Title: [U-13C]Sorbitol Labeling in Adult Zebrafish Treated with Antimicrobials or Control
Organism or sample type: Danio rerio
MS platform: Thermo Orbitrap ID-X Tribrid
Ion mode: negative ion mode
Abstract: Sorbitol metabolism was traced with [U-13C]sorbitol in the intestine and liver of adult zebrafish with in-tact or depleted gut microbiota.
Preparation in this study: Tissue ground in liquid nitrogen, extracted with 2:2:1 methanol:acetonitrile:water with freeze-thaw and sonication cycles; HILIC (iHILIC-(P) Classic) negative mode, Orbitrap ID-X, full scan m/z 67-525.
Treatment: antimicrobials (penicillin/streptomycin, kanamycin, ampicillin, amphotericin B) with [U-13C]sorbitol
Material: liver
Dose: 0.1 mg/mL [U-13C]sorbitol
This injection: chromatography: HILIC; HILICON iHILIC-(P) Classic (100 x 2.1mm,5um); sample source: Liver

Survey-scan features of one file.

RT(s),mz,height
142,241.144,4.7e3
142,158.939,3.6e3
143,185.082,6.9e4
143,200.129,5.0e3
143,208.063,3.9e3
143,114.019,3.7e3
143,116.035,3.6e3
143,192.087,3.5e3
143,223.020,3.3e3
143,115.040,3.7e4
143,157.050,8.2e3
143,99.020,3.5e3
144,206.082,3.4e3
144,145.050,4.0e4
144,173.424,3.7e3
145,248.096,6.1e3
145,103.040,8.3e3
145,96.970,3.9e3
146,532.314,3.7e3
146,161.045,5.2e3
147,193.087,4.8e3
147,596.287,4.1e3
147,147.030,3.5e3
147,172.098,8.5e3
148,83.025,4.9e3
148,101.061,4.0e3
148,514.302,1.1e4
148,141.020,9.3e3
150,99.009,7.7e3
150,407.280,4.0e3
151,99.009,4.6e3
151,117.056,5.1e4
151,127.040,1.1e4
153,157.123,5.0e4
153,94.981,4.9e4
153,162.982,3.8e4
153,147.030,3.5e3
154,151.043,4.9e3
154,556.367,3.5e3
154,225.051,5.7e3
154,87.009,3.9e3
155,99.020,8.0e3
156,114.936,1.2e4
156,141.020,1.1e4
156,156.998,3.4e3
157,96.960,1.3e4
157,115.076,4.4e3
158,178.073,3.5e3
158,88.004,3.3e3
159,226.998,3.8e3
159,289.959,6.4e3
160,113.000,3.7e3
161,465.322,1.0e4
161,390.323,7.8e3
161,206.978,3.3e3
161,192.066,4.1e3
162,147.030,3.3e3
163,134.866,4.6e3
163,203.032,4.2e3
165,71.014,4.9e4
165,192.033,3.7e3
168,246.007,7.1e3
168,116.007,3.7e3
168,113.000,5.6e3
168,119.947,3.7e3
169,186.113,1.3e4
169,114.936,9.5e3
170,89.024,6.0e4
170,147.030,3.9e3
170,99.009,3.4e4
170,112.052,2.1e4
170,118.993,1.0e4
171,94.981,6.6e4
171,162.982,4.3e4
171,151.043,5.0e3
171,172.958,4.0e3
171,112.999,8.3e3
171,116.972,3.9e3
173,75.009,3.3e3
173,376.307,5.5e4
173,120.038,2.5e4
173,176.038,6.9e3
174,156.991,2.0e4
174,131.035,6.6e3
174,117.056,5.7e4
174,73.030,5.0e4
174,145.087,7.4e3
174,155.874,3.9e3
175,498.326,8.7e3
175,148.906,3.3e3
176,267.108,2.4e4
176,116.072,1.0e4
176,156.001,8.2e3
176,121.030,4.4e4
176,114.936,1.1e4
176,146.908,1.0e4
176,166.054,3.6e3
176,146.969,3.4e3
177,137.035,3.5e3
177,78.959,3.3e3
177,286.041,5.2e3
177,127.001,3.8e3
180,99.009,2.8e4
180,280.086,6.5e3
181,83.025,8.7e4
181,127.004,4.8e3
181,125.024,3.4e3
182,68.996,2.6e4
182,83.025,8.8e4
182,141.020,8.7e3
182,147.030,4.3e3
183,133.992,2.3e4
184,75.009,4.7e3
185,99.009,3.5e4
185,142.020,1.7e4
185,145.050,1.1e4
185,207.087,3.7e3
185,111.020,3.6e3
185,151.043,5.8e3
187,234.081,4.9e4
188,147.066,2.5e4
188,177.022,1.2e4
188,174.023,5.9e3
188,297.076,5.0e3
188,151.043,4.4e3
188,131.071,4.1e3
188,173.423,3.2e3
189,173.045,3.4e3
191,94.981,6.6e4
191,120.039,1.8e4
191,146.028,1.5e4
191,114.936,1.0e4
191,119.947,8.4e3
193,137.035,7.3e3
193,127.004,1.8e4
194,142.051,6.8e4
194,136.991,3.5e3
195,98.061,1.6e4
195,337.041,3.3e3
196,182.989,1.1e5
197,120.038,2.3e4
197,96.970,4.5e3
198,329.085,3.3e4
198,302.066,1.2e4
198,135.050,6.1e3
199,266.089,1.9e4
199,141.020,1.1e4
199,161.045,7.6e3
199,146.969,3.4e3
200,143.035,7.1e3
200,197.042,1.0e4
200,125.899,4.6e3
201,135.066,3.8e3
202,197.044,6.3e3
202,114.936,1.3e4
203,99.009,3.5e4
203,112.052,3.0e4
203,151.061,1.3e4
203,195.087,5.6e3
203,101.061,4.0e3
204,94.981,7.1e4
205,143.035,6.2e3
205,87.045,1.6e4
205,175.024,5.7e3
205,151.043,5.2e3
205,147.030,3.8e3
206,99.020,3.5e3
207,97.029,4.1e3
208,142.998,3.5e3
208,357.080,6.7e3
208,143.035,5.4e3
209,110.976,2.1e4
209,253.033,4.7e3
210,100.023,6.8e3
211,147.030,4.6e3
211,151.043,3.8e3
211,277.056,3.4e3
211,110.976,5.7e3
212,141.020,7.2e3
212,138.056,5.3e3
212,185.043,3.6e3
213,99.009,3.0e4
213,98.025,5.6e3
213,142.998,3.6e3
215,256.238,3.7e3
216,141.020,7.6e3
216,73.030,8.2e4
216,98.025,4.1e3
217,172.098,5.7e3
218,73.030,8.3e4
218,100.023,5.9e4
218,99.009,3.0e4
218,75.009,8.2e3
219,134.895,3.7e4
219,114.936,1.1e4
219,136.892,7.3e3
219,144.013,7.2e4
220,304.087,6.9e3
220,124.040,3.7e3
220,111.020,1.7e4
